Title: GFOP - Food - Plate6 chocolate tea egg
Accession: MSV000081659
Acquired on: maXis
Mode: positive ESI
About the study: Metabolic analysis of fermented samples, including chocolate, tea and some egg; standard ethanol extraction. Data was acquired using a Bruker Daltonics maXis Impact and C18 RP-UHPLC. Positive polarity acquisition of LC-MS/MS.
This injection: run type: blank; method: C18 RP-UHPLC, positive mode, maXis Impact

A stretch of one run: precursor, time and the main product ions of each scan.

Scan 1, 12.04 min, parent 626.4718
**above 30% of base peak** 623.032 624.037 626.475
**below 10%** 478.993 541.003 559.526 622.031

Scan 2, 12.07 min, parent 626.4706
**above 30% of base peak** 623.031 626.469
**10-30%** 541.008 624.035
**below 10%** 394.980 623.382 624.396

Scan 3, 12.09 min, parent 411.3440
**above 30% of base peak** 411.344
**below 10%** 411.252

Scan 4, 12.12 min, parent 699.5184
**above 30% of base peak** 699.518
**below 10%** 132.987 158.964 323.295 481.304 681.242

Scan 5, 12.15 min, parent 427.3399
**above 30% of base peak** 427.341
**below 10%** 425.259

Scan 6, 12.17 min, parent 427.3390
**above 30% of base peak** 427.340
**below 10%** 425.303

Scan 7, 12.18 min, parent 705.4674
**above 30% of base peak** 705.464
**10-30%** 703.542
**below 10%** 240.233 690.448 690.802

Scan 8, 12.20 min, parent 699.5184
**above 30% of base peak** 699.520
**below 10%** 323.290 423.271 680.703 681.221

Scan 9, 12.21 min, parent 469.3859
**above 30% of base peak** 469.385
**below 10%** 466.533 467.544

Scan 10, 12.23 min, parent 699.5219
**above 30% of base peak** 699.520
**below 10%** 681.225

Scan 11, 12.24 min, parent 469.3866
**above 30% of base peak** 469.387
**below 10%** 466.532

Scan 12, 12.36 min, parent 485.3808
**above 30% of base peak** 485.382
